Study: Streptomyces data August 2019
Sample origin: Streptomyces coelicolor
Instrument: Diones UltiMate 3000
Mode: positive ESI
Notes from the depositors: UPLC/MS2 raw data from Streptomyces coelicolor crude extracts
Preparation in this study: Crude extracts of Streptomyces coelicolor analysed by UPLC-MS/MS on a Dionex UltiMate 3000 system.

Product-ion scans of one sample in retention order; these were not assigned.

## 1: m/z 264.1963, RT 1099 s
>50%: 264.1955
5-20%: 120.0810; 121.0848; 159.0917; 188.0715; 201.1035; 218.0464; 228.8183; 246.0398
<5%: 127.9245

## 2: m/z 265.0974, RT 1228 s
>50%: 265.0966
5-20%: 245.0881
<5%: 147.0755; 206.0842

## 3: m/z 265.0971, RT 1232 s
>50%: 265.0961
5-20%: 159.0412; 245.0889
<5%: 200.1469; 200.8711

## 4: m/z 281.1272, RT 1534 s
>50%: 281.1263
5-20%: 85.9981; 134.0966; 148.1125; 170.0959; 173.1526; 176.1068; 177.0079; 235.1419; 239.1384

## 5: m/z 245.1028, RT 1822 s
>50%: 83.0498
20-50%: 245.1021
5-20%: 70.0659; 113.0602; 120.0810

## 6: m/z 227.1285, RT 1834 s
>50%: 227.1272
5-20%: 83.0862; 86.0969; 91.8771; 111.0805; 117.0548; 143.0347; 153.0540; 156.1762; 209.1294

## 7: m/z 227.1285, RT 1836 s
>50%: 227.1274
5-20%: 83.0863; 86.0972; 91.8759; 93.0705; 111.0807; 143.0337; 153.0547; 171.0654; 209.1277

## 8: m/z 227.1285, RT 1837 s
>50%: 227.1274
5-20%: 86.0970; 90.9775; 93.0707; 111.0808; 125.0710; 153.0541; 153.1305; 171.0653; 209.1277

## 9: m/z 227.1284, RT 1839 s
>50%: 227.1274
5-20%: 86.0971; 93.0704; 100.8787; 111.0809; 125.0717; 153.0543; 171.0651; 183.7958; 209.1282

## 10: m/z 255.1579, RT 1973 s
>50%: 255.1559
5-20%: 57.9823; 69.0709; 87.8904; 93.0702; 95.0859; 121.1014; 139.1117; 213.1052

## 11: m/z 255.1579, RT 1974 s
>50%: 255.1564
5-20%: 69.0709; 95.0855; 99.9393; 121.1014; 139.1115; 191.8919; 200.8606; 213.1073

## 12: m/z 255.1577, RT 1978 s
>50%: 255.1561
20-50%: 139.1115
5-20%: 69.0707; 80.0734; 81.0707; 104.0773; 117.0547; 213.1080

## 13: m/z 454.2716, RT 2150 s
>50%: 454.2699
5-20%: 52.9903; 91.9347; 240.2753; 303.1363

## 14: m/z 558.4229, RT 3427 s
>50%: 59.0501
20-50%: 117.0914
5-20%: 57.0345; 103.5472; 133.6898
<5%: 68.8150; 73.4185

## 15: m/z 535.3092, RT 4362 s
>50%: 418.2491; 535.3064
20-50%: 392.2699
5-20%: 91.8769

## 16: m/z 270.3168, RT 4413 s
>50%: 270.3153
20-50%: 57.0709; 71.0864
5-20%: 85.1018

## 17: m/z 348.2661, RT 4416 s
>50%: 303.2419; 348.2643
5-20%: 91.8767; 225.8379; 344.3178

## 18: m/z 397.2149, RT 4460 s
>50%: 309.1992
20-50%: 268.1736; 338.1778; 355.2033

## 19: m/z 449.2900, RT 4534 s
>50%: 449.2875
5-20%: 50.9074; 89.0445; 156.1788

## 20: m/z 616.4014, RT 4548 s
>50%: 616.3995
5-20%: 223.1226; 394.2846; 434.3146; 440.6861

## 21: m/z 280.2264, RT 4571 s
>50%: 149.0233; 150.0266
20-50%: 280.2268
5-20%: 57.0709

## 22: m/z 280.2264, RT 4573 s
>50%: 149.0233; 150.0266
20-50%: 280.2268
5-20%: 57.0709

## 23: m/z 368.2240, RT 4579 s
>50%: 336.1952; 368.2215

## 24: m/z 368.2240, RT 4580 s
>50%: 336.1954; 368.2215

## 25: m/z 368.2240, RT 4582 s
>50%: 336.1954; 368.2218

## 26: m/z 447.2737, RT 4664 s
>50%: 447.2715
5-20%: 85.9503; 102.1164; 244.8603
<5%: 57.9569

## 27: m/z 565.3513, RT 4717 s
>50%: 311.2943
20-50%: 194.0091; 398.3628
5-20%: 178.9277

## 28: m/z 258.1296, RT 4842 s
>50%: 199.0918; 258.1290
20-50%: 91.8770
5-20%: 251.1235

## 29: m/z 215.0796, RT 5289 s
>50%: 132.9299; 215.0780
20-50%: 150.9403
5-20%: 61.9506; 91.8831; 91.9038; 132.1017; 173.9559; 210.9794

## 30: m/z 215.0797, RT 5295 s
>50%: 215.0787
20-50%: 132.9299; 150.9403
5-20%: 75.0408; 91.8773; 91.9039; 128.1071; 141.1202

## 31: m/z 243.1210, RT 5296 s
>50%: 243.1204
20-50%: 178.9608
5-20%: 77.8754; 114.9565; 115.0428; 160.9488; 201.9754
<5%: 62.9361; 218.0263

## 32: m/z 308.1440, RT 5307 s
>50%: 308.1430
20-50%: 220.9063
5-20%: 202.8950; 243.9218
<5%: 184.8844; 225.9122; 229.8284

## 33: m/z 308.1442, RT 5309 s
>50%: 308.1430
20-50%: 220.9058
5-20%: 202.8948
<5%: 62.9431; 181.8593; 183.9904; 225.9123; 238.9154

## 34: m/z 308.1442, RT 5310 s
>50%: 308.1429
20-50%: 220.9057
5-20%: 184.8844; 202.8953
<5%: 145.9493; 238.9163; 243.9230

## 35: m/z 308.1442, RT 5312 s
>50%: 308.1429
20-50%: 220.9062
5-20%: 202.8950; 238.9162
<5%: 86.0132; 91.8782; 149.0035; 184.8847; 243.9219; 260.7234

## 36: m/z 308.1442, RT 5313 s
>50%: 308.1431
5-20%: 184.8848; 202.8951; 220.9059
<5%: 225.9121; 238.9173; 243.9218

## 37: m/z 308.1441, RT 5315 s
>50%: 308.1430
5-20%: 202.8955; 220.9062
<5%: 184.8845; 225.9118

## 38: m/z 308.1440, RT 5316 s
>50%: 308.1429
20-50%: 220.9056
5-20%: 184.8845; 202.8955
<5%: 93.9404; 123.9036; 134.1307; 172.1827; 238.9164

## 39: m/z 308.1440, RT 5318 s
>50%: 308.1429
5-20%: 202.8951; 220.9060
<5%: 54.0473; 134.1106; 153.8533; 158.1791; 184.8845; 225.9117; 243.9210

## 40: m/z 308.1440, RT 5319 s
>50%: 308.1429
5-20%: 202.8957; 220.9060; 238.9156
<5%: 59.0579; 104.9296; 132.8564; 301.8198; 304.9705

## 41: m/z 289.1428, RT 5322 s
>50%: 200.0951
20-50%: 199.0917
5-20%: 62.0610; 180.0884; 289.1424

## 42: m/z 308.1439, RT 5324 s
>50%: 308.1433
5-20%: 202.8953; 220.9057
<5%: 80.0667; 124.0152; 184.8856

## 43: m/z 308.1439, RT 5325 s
>50%: 308.1430
5-20%: 202.8952; 220.9058
<5%: 74.0957; 100.1365; 198.9592; 238.9175; 293.2256

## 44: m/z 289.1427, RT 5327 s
>50%: 200.0951
20-50%: 199.0915
5-20%: 62.0610; 180.0887; 289.1424

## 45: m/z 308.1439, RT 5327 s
>50%: 308.1430
5-20%: 202.8953; 220.9064
<5%: 90.0954; 270.1539; 279.1545

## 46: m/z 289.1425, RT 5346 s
>50%: 200.0951
20-50%: 199.0914
5-20%: 62.0610; 180.0888; 289.1423

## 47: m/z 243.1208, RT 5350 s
>50%: 243.1203
20-50%: 178.9595
5-20%: 90.1111; 91.8775; 103.0656; 110.0930; 114.9565; 160.9498
<5%: 53.0010

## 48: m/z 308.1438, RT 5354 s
>50%: 308.1432
5-20%: 202.8954; 220.9061; 253.0220; 258.8235
<5%: 56.9485

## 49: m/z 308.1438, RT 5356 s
>50%: 308.1426
20-50%: 220.9053
5-20%: 81.1112; 120.8872; 125.9180; 136.8616; 165.0744; 196.2076; 202.8955; 240.1316

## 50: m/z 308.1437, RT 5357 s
>50%: 308.1432
20-50%: 220.9061
5-20%: 112.0715; 161.1975; 184.8845; 202.8960
